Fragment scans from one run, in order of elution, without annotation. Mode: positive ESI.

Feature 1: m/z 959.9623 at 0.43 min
LARGE (>25%): 959.963
SMALL (<25%): 175.037 / 295.082 / 402.992 / 799.352 / 800.934 / 804.544 / 821.839 / 957.899 / 957.997

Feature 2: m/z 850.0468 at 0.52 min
LARGE (>25%): 808.000 / 850.049
SMALL (<25%): 85.047 / 319.932 / 359.237 / 359.954 / 514.018 / 675.982 / 807.890 / 809.000

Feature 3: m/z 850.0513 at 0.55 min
LARGE (>25%): 808.000 / 809.014
SMALL (<25%): 185.916 / 317.939 / 319.936 / 490.868 / 543.955 / 564.960 / 675.968 / 729.231

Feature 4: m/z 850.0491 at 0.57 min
LARGE (>25%): 807.999 / 850.050
SMALL (<25%): 299.909 / 358.165 / 675.989 / 731.426 / 807.245 / 808.990 / 810.012 / 817.738

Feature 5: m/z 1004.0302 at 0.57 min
LARGE (>25%): 943.989 / 944.990
SMALL (<25%): 84.080 / 153.991 / 332.959 / 572.740 / 726.748 / 922.046 / 945.048 / 946.012

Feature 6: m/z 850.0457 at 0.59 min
LARGE (>25%): 807.995 / 850.051
SMALL (<25%): 263.981 / 294.973 / 299.920 / 635.942 / 695.991 / 734.837 / 807.826 / 809.000

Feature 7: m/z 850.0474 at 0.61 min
LARGE (>25%): 808.000
SMALL (<25%): 236.966 / 543.936 / 561.942 / 645.771 / 675.992 / 721.389 / 792.654 / 809.005 / 850.054

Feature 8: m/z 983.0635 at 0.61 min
LARGE (>25%): 922.016 / 923.017
SMALL (<25%): 107.966 / 247.989 / 565.981 / 677.977 / 728.782 / 790.006 / 847.063 / 849.804

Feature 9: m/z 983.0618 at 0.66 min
LARGE (>25%): 922.010
SMALL (<25%): 240.965 / 357.968 / 543.973 / 557.823 / 565.960 / 565.992 / 677.991 / 789.992 / 923.005

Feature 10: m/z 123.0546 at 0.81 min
LARGE (>25%): 123.054

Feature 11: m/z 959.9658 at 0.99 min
LARGE (>25%): 959.967
SMALL (<25%): 335.187 / 440.767 / 503.123 / 545.330 / 825.966 / 891.520 / 922.004 / 951.302 / 957.994

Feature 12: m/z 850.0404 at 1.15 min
LARGE (>25%): 808.005 / 850.046
SMALL (<25%): 348.417 / 449.963 / 503.950 / 560.932 / 675.907 / 675.972 / 684.703 / 809.011

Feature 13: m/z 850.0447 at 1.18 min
LARGE (>25%): 807.994 / 809.006 / 850.057
SMALL (<25%): 175.986 / 236.963 / 319.841 / 451.961 / 695.981 / 702.387 / 769.909

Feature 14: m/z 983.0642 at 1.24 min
LARGE (>25%): 922.009
SMALL (<25%): 83.023 / 355.078 / 526.502 / 689.658 / 764.512 / 789.990 / 831.410 / 921.929 / 923.006

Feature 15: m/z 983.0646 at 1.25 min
LARGE (>25%): 922.003 / 923.015
SMALL (<25%): 115.033 / 278.968 / 474.978 / 789.997 / 860.662 / 921.685 / 922.929 / 924.013

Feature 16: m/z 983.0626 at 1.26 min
LARGE (>25%): 922.010 / 923.024
SMALL (<25%): 392.331 / 453.947 / 627.881 / 666.712 / 675.309 / 778.112 / 943.970 / 979.984

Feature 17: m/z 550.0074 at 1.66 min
LARGE (>25%): 133.967 / 526.993 / 527.502
SMALL (<25%): 115.959 / 268.003 / 525.986 / 528.499 / 543.949 / 545.969 / 548.272

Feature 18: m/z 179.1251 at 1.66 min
LARGE (>25%): 119.050 / 179.125
SMALL (<25%): 116.987 / 134.958 / 152.142 / 154.048 / 161.053 / 162.993

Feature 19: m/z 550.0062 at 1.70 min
LARGE (>25%): 526.993 / 527.492
SMALL (<25%): 115.959 / 328.965 / 470.989 / 526.004 / 526.508 / 531.495 / 538.498 / 539.501

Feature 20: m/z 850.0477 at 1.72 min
LARGE (>25%): 807.997 / 809.001 / 850.044
SMALL (<25%): 319.933 / 380.199 / 632.879 / 642.273 / 663.468 / 758.598 / 791.210

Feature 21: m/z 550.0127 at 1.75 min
LARGE (>25%): 526.993
SMALL (<25%): 115.963 / 299.924 / 503.111 / 525.993 / 526.507 / 527.483 / 532.018 / 538.501 / 540.514

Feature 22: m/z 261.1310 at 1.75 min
LARGE (>25%): 261.130
SMALL (<25%): 122.072 / 123.044 / 177.029 / 195.024 / 202.091 / 220.012 / 220.872 / 240.074 / 250.888

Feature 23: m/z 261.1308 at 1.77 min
LARGE (>25%): 261.130
SMALL (<25%): 133.063 / 158.012 / 160.004 / 177.003 / 187.137 / 191.969 / 192.025 / 195.018 / 218.047

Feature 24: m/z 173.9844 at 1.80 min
LARGE (>25%): 131.926 / 132.957 / 149.938 / 150.968 / 173.983
SMALL (<25%): 115.963 / 133.923 / 147.071 / 155.972 / 157.977

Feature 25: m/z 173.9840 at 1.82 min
LARGE (>25%): 155.974 / 173.983
SMALL (<25%): 90.899 / 131.930 / 132.959 / 149.935 / 149.985 / 150.016 / 150.966 / 167.952

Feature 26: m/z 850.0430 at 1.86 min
LARGE (>25%): 807.995 / 850.050
SMALL (<25%): 697.835 / 808.998 / 809.994 / 843.901 / 844.387 / 846.885 / 847.395 / 848.385

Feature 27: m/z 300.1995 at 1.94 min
LARGE (>25%): 193.141 / 300.199
SMALL (<25%): 123.115 / 143.095 / 204.934 / 216.124 / 245.156 / 250.157 / 251.126 / 282.194

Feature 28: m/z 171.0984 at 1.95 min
LARGE (>25%): 171.100
SMALL (<25%): 109.988 / 113.967 / 115.057 / 119.002 / 129.993 / 136.053 / 149.004 / 150.013 / 167.983

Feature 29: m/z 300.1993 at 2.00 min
LARGE (>25%): 193.137 / 300.199
SMALL (<25%): 86.094 / 102.089 / 124.118 / 159.068 / 185.171 / 223.060 / 253.136 / 288.271

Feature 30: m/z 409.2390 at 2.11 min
LARGE (>25%): 86.096 / 409.238
SMALL (<25%): 110.072 / 120.083 / 129.104 / 216.133 / 217.141 / 245.130 / 393.227 / 407.225

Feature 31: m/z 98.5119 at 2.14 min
LARGE (>25%): 81.068 / 86.009 / 87.004 / 96.009

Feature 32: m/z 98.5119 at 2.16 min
LARGE (>25%): 87.006 / 96.009
SMALL (<25%): 90.882 / 90.951

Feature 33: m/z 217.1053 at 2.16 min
LARGE (>25%): 132.957 / 217.104
SMALL (<25%): 86.091 / 97.064 / 117.072 / 173.984 / 174.961 / 184.998 / 199.096 / 209.044

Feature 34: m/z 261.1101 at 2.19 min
LARGE (>25%): 261.112
SMALL (<25%): 98.977 / 163.006 / 171.076 / 176.021 / 177.015 / 195.017 / 205.098 / 218.873 / 219.095

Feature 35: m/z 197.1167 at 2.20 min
LARGE (>25%): 155.976 / 173.984 / 197.119
SMALL (<25%): 111.983 / 116.962 / 133.097 / 146.070 / 150.972 / 174.988 / 179.109

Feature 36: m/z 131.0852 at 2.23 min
LARGE (>25%): 86.097 / 103.053 / 131.086
SMALL (<25%): 84.088 / 91.037 / 113.960 / 115.044 / 116.063 / 128.061

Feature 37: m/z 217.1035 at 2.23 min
LARGE (>25%): 217.103
SMALL (<25%): 111.984 / 117.072 / 131.088 / 157.100 / 173.984 / 177.018 / 187.980 / 192.984 / 195.011

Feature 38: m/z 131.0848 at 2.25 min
LARGE (>25%): 86.095 / 131.085
SMALL (<25%): 92.058 / 106.960 / 113.966 / 114.957 / 119.012 / 126.971 / 128.029 / 129.023

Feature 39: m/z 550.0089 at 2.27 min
LARGE (>25%): 526.992 / 527.497 / 538.491
SMALL (<25%): 115.958 / 133.967 / 341.008 / 526.511 / 526.532 / 539.005 / 540.506

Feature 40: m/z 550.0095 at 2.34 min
LARGE (>25%): 115.959 / 526.995 / 527.492
SMALL (<25%): 133.969 / 190.982 / 229.157 / 354.983 / 433.494 / 527.990 / 528.252

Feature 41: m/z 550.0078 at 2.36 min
LARGE (>25%): 526.994
SMALL (<25%): 115.957 / 133.970 / 206.854 / 236.944 / 317.104 / 386.476 / 479.050 / 527.484 / 538.499

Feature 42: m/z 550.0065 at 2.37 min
LARGE (>25%): 526.999 / 527.496
SMALL (<25%): 133.969 / 134.970 / 212.914 / 347.093 / 531.520 / 535.516 / 538.505 / 547.916

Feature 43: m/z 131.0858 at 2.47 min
LARGE (>25%): 86.097 / 131.086
SMALL (<25%): 79.950 / 100.007 / 105.035 / 108.914 / 113.960 / 119.011

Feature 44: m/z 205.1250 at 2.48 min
LARGE (>25%): 127.095 / 205.125
SMALL (<25%): 81.925 / 103.972 / 110.975 / 121.032 / 134.972 / 146.106 / 160.055 / 176.991

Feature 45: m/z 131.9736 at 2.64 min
LARGE (>25%): 86.094 / 91.037 / 113.965 / 129.068

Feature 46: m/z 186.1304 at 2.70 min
LARGE (>25%): 163.115 / 181.126
SMALL (<25%): 84.961 / 121.068 / 141.072 / 145.105 / 155.054 / 161.972 / 164.024 / 164.112

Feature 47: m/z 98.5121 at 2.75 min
LARGE (>25%): 87.004 / 96.007
SMALL (<25%): 90.946 / 96.113

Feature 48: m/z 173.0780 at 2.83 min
LARGE (>25%): 131.931 / 173.078
SMALL (<25%): 91.053 / 92.901 / 111.114 / 111.988 / 149.913 / 149.943 / 150.936 / 155.977

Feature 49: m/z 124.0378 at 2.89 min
LARGE (>25%): 113.961 / 124.039

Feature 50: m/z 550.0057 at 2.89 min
LARGE (>25%): 526.503 / 526.991
SMALL (<25%): 133.969 / 226.940 / 250.911 / 311.230 / 496.468 / 518.012 / 527.996 / 540.499

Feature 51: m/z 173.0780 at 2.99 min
LARGE (>25%): 131.929 / 149.939 / 173.080
SMALL (<25%): 95.085 / 122.016 / 124.117 / 133.929 / 145.024 / 150.017 / 155.977

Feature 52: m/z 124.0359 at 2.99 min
LARGE (>25%): 99.947 / 110.038 / 113.961

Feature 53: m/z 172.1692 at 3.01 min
LARGE (>25%): 172.167
SMALL (<25%): 113.942 / 129.073 / 131.929 / 132.038 / 141.100 / 149.938 / 154.052 / 155.971 / 159.952

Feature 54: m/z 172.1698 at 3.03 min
LARGE (>25%): 172.167
SMALL (<25%): 88.906 / 113.938 / 117.071 / 131.928 / 131.971 / 149.938 / 149.984 / 155.017 / 167.945

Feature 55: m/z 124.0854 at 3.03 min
LARGE (>25%): 113.961 / 124.086

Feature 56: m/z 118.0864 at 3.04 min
LARGE (>25%): 118.087
SMALL (<25%): 94.942

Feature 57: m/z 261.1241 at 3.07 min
LARGE (>25%): 111.076 / 116.984 / 177.004 / 182.105 / 195.017 / 201.026 / 209.975 / 211.970 / 220.112 / 243.118

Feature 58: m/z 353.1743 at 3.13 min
LARGE (>25%): 353.170
SMALL (<25%): 85.056 / 125.033 / 138.067 / 149.014 / 175.986 / 294.067 / 308.134 / 317.054 / 333.118

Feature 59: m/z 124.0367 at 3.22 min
LARGE (>25%): 81.067 / 82.022 / 99.947 / 113.961

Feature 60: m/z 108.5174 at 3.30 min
LARGE (>25%): 86.006 / 87.004 / 96.009 / 99.013 / 100.106

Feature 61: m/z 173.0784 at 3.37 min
LARGE (>25%): 149.940 / 173.079
SMALL (<25%): 102.948 / 127.982 / 129.070 / 131.932 / 132.933 / 133.930 / 162.054 / 162.985

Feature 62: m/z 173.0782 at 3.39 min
LARGE (>25%): 131.929 / 173.077
SMALL (<25%): 126.968 / 129.972 / 131.085 / 132.955 / 133.921 / 163.969 / 167.948 / 170.074

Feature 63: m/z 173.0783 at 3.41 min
LARGE (>25%): 173.077
SMALL (<25%): 118.083 / 131.929 / 138.176 / 140.950 / 149.936 / 149.968 / 150.013 / 150.941 / 155.976

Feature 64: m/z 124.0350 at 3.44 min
LARGE (>25%): 80.048 / 99.955 / 108.063 / 113.963

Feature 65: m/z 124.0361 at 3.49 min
LARGE (>25%): 80.048

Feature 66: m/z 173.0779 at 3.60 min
LARGE (>25%): 149.943 / 149.961 / 173.077
SMALL (<25%): 90.903 / 122.018 / 126.973 / 128.986 / 130.932 / 131.933 / 132.935

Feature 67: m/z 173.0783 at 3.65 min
LARGE (>25%): 173.079
SMALL (<25%): 88.010 / 131.005 / 151.025 / 151.935 / 152.960 / 161.013 / 167.954 / 169.106 / 171.006

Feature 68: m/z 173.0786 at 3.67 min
LARGE (>25%): 173.077
SMALL (<25%): 108.957 / 117.066 / 125.980 / 131.932 / 132.001 / 149.939 / 150.009 / 162.010 / 167.981

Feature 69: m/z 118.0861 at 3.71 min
LARGE (>25%): 118.086
SMALL (<25%): 116.970 / 117.070 / 117.959 / 118.152

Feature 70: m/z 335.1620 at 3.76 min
LARGE (>25%): 335.158
SMALL (<25%): 84.959 / 123.054 / 233.269 / 238.059 / 247.030 / 271.186 / 297.000 / 321.981 / 333.200

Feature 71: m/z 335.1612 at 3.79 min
LARGE (>25%): 335.161
SMALL (<25%): 129.101 / 150.953 / 274.991 / 290.039 / 297.167 / 303.014 / 306.137 / 316.098 / 333.197

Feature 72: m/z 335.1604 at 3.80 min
LARGE (>25%): 335.162
SMALL (<25%): 157.038 / 172.118 / 262.987 / 276.881 / 282.918 / 304.731 / 320.290 / 324.974 / 333.329

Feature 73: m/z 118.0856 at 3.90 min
LARGE (>25%): 118.087
SMALL (<25%): 94.012

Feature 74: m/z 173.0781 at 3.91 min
LARGE (>25%): 149.939 / 173.077
SMALL (<25%): 111.984 / 149.921 / 150.014 / 150.975 / 153.959 / 154.978 / 167.021 / 167.952

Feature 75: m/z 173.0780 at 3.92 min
LARGE (>25%): 131.930 / 173.076
SMALL (<25%): 133.930 / 135.925 / 149.962 / 154.965

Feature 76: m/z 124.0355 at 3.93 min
LARGE (>25%): 80.050 / 106.028 / 124.034

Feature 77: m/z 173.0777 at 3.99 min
LARGE (>25%): 173.078
SMALL (<25%): 125.965 / 131.931 / 131.951 / 139.940 / 145.959 / 150.944 / 153.953 / 154.958 / 154.966

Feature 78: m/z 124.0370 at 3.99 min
LARGE (>25%): 111.027 / 124.038

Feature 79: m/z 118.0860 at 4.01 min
LARGE (>25%): 118.086
SMALL (<25%): 116.957 / 117.070 / 117.962

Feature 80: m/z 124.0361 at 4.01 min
LARGE (>25%): 80.046 / 113.014 / 124.038
SMALL (<25%): 99.950 / 101.009

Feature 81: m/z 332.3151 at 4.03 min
LARGE (>25%): 332.318
SMALL (<25%): 80.932 / 86.060 / 136.059 / 140.068 / 215.000 / 243.034 / 274.993 / 283.262 / 284.294

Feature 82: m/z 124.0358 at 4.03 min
LARGE (>25%): 106.022 / 124.040
SMALL (<25%): 99.950 / 102.968

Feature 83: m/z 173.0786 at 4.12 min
LARGE (>25%): 173.077
SMALL (<25%): 113.022 / 130.941 / 131.933 / 133.930 / 142.954 / 149.939 / 150.014 / 155.976 / 163.968

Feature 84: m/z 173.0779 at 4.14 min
LARGE (>25%): 173.077
SMALL (<25%): 102.946 / 108.916 / 131.032 / 132.101 / 133.930 / 149.940 / 150.016 / 153.955 / 167.956

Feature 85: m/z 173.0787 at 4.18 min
LARGE (>25%): 173.079
SMALL (<25%): 75.047 / 90.902 / 113.936 / 131.927 / 131.955 / 132.002 / 132.962 / 148.978 / 154.087

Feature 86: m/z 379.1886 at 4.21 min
LARGE (>25%): 379.188
SMALL (<25%): 133.105 / 188.915 / 222.869 / 224.782 / 234.018 / 280.149 / 306.059 / 329.060 / 371.914

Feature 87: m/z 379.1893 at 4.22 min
LARGE (>25%): 379.186
SMALL (<25%): 87.045 / 146.923 / 150.106 / 232.929 / 242.991 / 301.082 / 318.053 / 326.891 / 357.004

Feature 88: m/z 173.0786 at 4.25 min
LARGE (>25%): 149.941 / 173.078
SMALL (<25%): 88.014 / 92.968 / 108.955 / 109.101 / 150.023 / 154.964 / 157.048 / 161.109

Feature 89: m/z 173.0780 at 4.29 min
LARGE (>25%): 173.080
SMALL (<25%): 131.933 / 149.100 / 149.942 / 150.975 / 154.966 / 155.039

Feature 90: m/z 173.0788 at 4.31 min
LARGE (>25%): 173.079
SMALL (<25%): 79.945 / 125.960 / 131.930 / 131.951 / 149.958 / 150.016 / 155.972 / 167.949 / 167.971

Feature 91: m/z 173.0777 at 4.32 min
LARGE (>25%): 173.079
SMALL (<25%): 100.991 / 113.033 / 123.068 / 130.099 / 131.044 / 132.005 / 137.965 / 149.992 / 155.978

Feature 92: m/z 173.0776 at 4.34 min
LARGE (>25%): 173.081
SMALL (<25%): 84.959 / 129.066 / 131.930 / 149.942 / 149.962 / 153.961 / 155.971 / 156.071 / 167.967

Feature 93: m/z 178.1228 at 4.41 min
LARGE (>25%): 178.124
SMALL (<25%): 107.059 / 107.087 / 119.048 / 120.046 / 137.965 / 149.013 / 153.020 / 161.092

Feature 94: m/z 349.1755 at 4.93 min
LARGE (>25%): 349.180
SMALL (<25%): 129.063 / 174.956 / 235.891 / 258.896 / 259.088 / 288.899 / 300.996 / 309.166 / 318.674

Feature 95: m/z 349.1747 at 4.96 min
LARGE (>25%): 349.179
SMALL (<25%): 116.974 / 130.968 / 131.003 / 140.898 / 237.958 / 244.066 / 271.920 / 298.812 / 309.979

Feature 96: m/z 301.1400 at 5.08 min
LARGE (>25%): 131.934 / 184.959 / 219.016 / 233.048 / 252.934 / 259.084 / 261.979 / 265.149 / 276.055 / 285.149

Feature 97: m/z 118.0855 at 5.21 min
LARGE (>25%): 118.086
SMALL (<25%): 76.933

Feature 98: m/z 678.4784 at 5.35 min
LARGE (>25%): 678.484
SMALL (<25%): 89.061 / 133.083 / 291.226 / 341.811 / 409.808 / 447.894 / 597.314 / 662.464 / 675.576

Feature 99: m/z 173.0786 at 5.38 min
LARGE (>25%): 173.077
SMALL (<25%): 128.988 / 131.932 / 132.949 / 148.976 / 149.932

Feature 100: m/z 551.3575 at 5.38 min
LARGE (>25%): 551.354
SMALL (<25%): 81.073 / 115.962 / 231.988 / 248.207 / 323.824 / 486.747 / 516.528 / 518.501 / 537.497

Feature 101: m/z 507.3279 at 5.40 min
LARGE (>25%): 507.333
SMALL (<25%): 136.062 / 173.090 / 219.944 / 234.081 / 315.809 / 380.761 / 418.864 / 433.946 / 461.200

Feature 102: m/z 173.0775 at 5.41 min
LARGE (>25%): 173.078
SMALL (<25%): 109.098 / 113.943 / 131.926 / 150.968 / 163.972 / 167.976

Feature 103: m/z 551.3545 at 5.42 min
LARGE (>25%): 551.357
SMALL (<25%): 129.053 / 158.987 / 417.232 / 469.815 / 470.368 / 496.485 / 526.991 / 527.494 / 528.987

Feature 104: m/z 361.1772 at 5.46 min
LARGE (>25%): 359.364 / 361.176
SMALL (<25%): 165.115 / 198.867 / 199.076 / 256.903 / 276.918 / 291.897 / 299.102 / 342.269

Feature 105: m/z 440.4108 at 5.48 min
LARGE (>25%): 340.320 / 440.412
SMALL (<25%): 81.073 / 102.091 / 128.111 / 143.948 / 158.010 / 283.265 / 284.269 / 341.327

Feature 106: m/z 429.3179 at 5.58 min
LARGE (>25%): 429.321
SMALL (<25%): 86.061 / 135.002 / 277.937 / 293.016 / 339.255 / 377.320 / 379.834 / 386.086 / 412.170

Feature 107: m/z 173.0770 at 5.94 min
LARGE (>25%): 173.078
SMALL (<25%): 129.111 / 131.929 / 138.964 / 149.942 / 153.962 / 165.968 / 167.968

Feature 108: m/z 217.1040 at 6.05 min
LARGE (>25%): 217.105
SMALL (<25%): 80.950 / 97.993 / 113.959 / 135.928 / 152.938 / 174.954 / 177.018 / 194.984 / 206.090

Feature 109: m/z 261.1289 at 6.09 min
LARGE (>25%): 261.130
SMALL (<25%): 98.061 / 175.014 / 201.080 / 204.998 / 220.164 / 233.904 / 239.909 / 239.975

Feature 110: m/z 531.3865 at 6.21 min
LARGE (>25%): 531.387
SMALL (<25%): 194.977 / 239.130 / 363.398 / 379.007 / 443.892 / 462.507 / 468.997 / 477.870 / 505.270

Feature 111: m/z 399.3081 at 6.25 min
LARGE (>25%): 399.305
SMALL (<25%): 95.085 / 130.051 / 246.925 / 326.893 / 339.237 / 341.368 / 361.852 / 375.782 / 397.320

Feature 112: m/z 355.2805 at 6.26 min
LARGE (>25%): 355.282
SMALL (<25%): 147.084 / 173.084 / 175.106 / 232.137 / 299.090 / 332.313 / 333.872 / 349.329 / 350.840

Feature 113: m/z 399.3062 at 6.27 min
LARGE (>25%): 399.306
SMALL (<25%): 117.959 / 139.988 / 155.034 / 206.242 / 212.958 / 229.049 / 312.910 / 318.101 / 328.129

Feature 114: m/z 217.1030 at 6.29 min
LARGE (>25%): 217.104
SMALL (<25%): 118.922 / 133.927 / 134.999 / 135.924 / 151.937 / 153.933 / 174.956 / 193.006 / 197.867

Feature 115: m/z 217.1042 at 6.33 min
LARGE (>25%): 217.104
SMALL (<25%): 83.021 / 133.941 / 133.976 / 142.953 / 151.945 / 151.980 / 156.892 / 194.081 / 211.988

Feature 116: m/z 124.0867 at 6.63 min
LARGE (>25%): 123.055 / 124.059 / 124.086
SMALL (<25%): 123.081 / 124.030

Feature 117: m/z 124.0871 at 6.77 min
LARGE (>25%): 121.966 / 124.089
SMALL (<25%): 80.050 / 99.945

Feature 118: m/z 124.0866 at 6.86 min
LARGE (>25%): 124.084
SMALL (<25%): 81.994 / 91.054 / 115.960

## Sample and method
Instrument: maXis
Run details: run type: blank
Project: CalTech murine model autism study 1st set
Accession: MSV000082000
